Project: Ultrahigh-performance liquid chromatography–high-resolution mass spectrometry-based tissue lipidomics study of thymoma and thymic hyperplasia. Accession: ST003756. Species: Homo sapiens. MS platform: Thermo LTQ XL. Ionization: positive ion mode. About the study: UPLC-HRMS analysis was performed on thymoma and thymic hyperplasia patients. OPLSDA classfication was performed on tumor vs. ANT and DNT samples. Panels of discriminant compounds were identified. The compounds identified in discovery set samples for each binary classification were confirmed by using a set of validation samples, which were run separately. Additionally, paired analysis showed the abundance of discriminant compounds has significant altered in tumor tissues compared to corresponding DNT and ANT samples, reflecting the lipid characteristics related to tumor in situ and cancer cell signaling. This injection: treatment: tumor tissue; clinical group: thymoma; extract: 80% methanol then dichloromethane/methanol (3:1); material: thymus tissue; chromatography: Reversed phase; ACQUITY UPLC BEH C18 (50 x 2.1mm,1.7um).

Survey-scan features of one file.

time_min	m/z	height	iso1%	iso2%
0.96	132.582	1.7e4	-	-
0.98	983.607	8.4e4	67	-
0.98	518.320	5.1e4	30	-
0.98	949.621	4.8e4	58	-
0.98	1043.697	4.8e4	75	-
0.98	570.454	2.6e4	-	-
0.98	526.429	2.4e4	-	-
0.98	441.331	2.1e4	-	-
0.98	652.415	1.9e4	-	-
0.98	600.285	1.9e4	-	-
0.98	622.369	1.8e4	-	-
0.98	130.590	1.8e4	-	-
0.98	278.247	1.7e4	-	-
0.98	440.347	1.7e4	-	-
0.98	598.383	1.6e4	-	-
0.98	606.373	1.4e4	-	-
0.98	1077.680	1.4e4	-	-
0.98	912.543	1.3e4	-	-
0.99	622.405	8.1e4	28	-
0.99	496.364	7.9e4	28	-
0.99	620.389	7.2e4	47	-
0.99	530.340	7.0e4	-	-
0.99	560.309	5.7e4	30	-
0.99	1001.654	5.6e4	45	-
0.99	636.384	5.1e4	37	-
0.99	646.405	4.8e4	36	-
0.99	530.300	4.4e4	-	-
0.99	650.400	4.2e4	39	-
0.99	530.350	3.3e4	-	-
0.99	648.420	2.9e4	-	-
0.99	666.431	2.9e4	-	-
0.99	530.355	2.7e4	-	-
0.99	478.329	2.4e4	-	-
0.99	676.415	2.4e4	50	-
0.99	479.329	1.5e4	-	-
0.99	638.401	1.4e4	-	-
0.99	505.343	1.2e4	-	-
1.01	981.591	7.0e4	55	-
1.01	959.606	4.3e4	46	-
1.01	352.295	4.0e4	-	-
1.01	704.447	3.4e4	31	-
1.01	933.589	2.8e4	55	-
1.01	380.336	2.7e4	-	-
1.01	389.289	2.5e4	-	-
1.01	522.395	2.2e4	-	-
1.01	254.247	1.3e4	-	-
1.01	692.447	1.2e4	55	-
1.01	896.547	1.2e4	-	-
1.01	876.520	1.1e4	-	-
1.02	369.310	1.2e5	16	-
1.02	387.320	9.1e4	18	-
1.02	660.421	7.4e4	32	-
1.02	282.279	6.4e4	12	-
1.02	128.070	6.0e4	-	-
1.02	413.336	4.6e4	17	-
1.02	312.362	3.5e4	-	-
1.02	383.326	3.4e4	28	-
1.02	482.404	3.2e4	-	-
1.02	240.268	3.0e4	-	-
1.02	580.358	2.5e4	-	-
1.02	336.310	2.0e4	-	-
1.02	672.421	1.8e4	-	-
1.02	730.462	1.6e4	-	-
1.02	910.524	1.4e4	-	-
1.02	634.405	1.4e4	-	-
1.02	662.400	1.3e4	-	-
1.04	402.393	8.3e4	25	-
1.04	556.337	7.1e4	33	-
1.04	662.436	5.3e4	39	-
1.04	423.320	5.1e4	21	-
1.04	384.346	2.4e4	-	-
1.04	533.429	2.3e4	-	-
1.04	328.321	1.5e4	-	-
1.04	894.529	1.4e4	59	-
1.04	512.369	1.3e4	-	-
1.05	480.342	7.5e4	26	-
1.05	438.377	3.4e4	24	-
1.05	399.320	1.3e4	-	-
1.07	148.060	1.1e5	-	-
1.07	574.385	4.3e4	30	-
1.07	175.119	2.6e4	-	-
1.08	650.437	1.1e5	27	5
1.08	583.322	9.2e4	23	-
1.08	394.351	2.6e4	-	-
1.08	350.326	2.6e4	-	-
1.08	582.205	2.1e4	-	-
1.08	860.524	2.0e4	58	-
1.08	536.369	1.7e4	-	-
1.08	606.410	1.5e4	30	-
1.08	1102.617	1.5e4	62	-
1.08	126.102	1.4e4	-	-
1.08	696.442	1.4e4	-	-
1.08	293.258	1.3e4	-	-
1.10	808.567	7.5e4	43	-
1.10	824.561	7.0e4	46	11
1.10	678.431	4.7e4	31	-
1.10	676.452	4.7e4	33	-
1.10	298.346	3.2e4	-	-
1.10	314.341	2.9e4	-	-
1.10	688.452	2.2e4	-	-
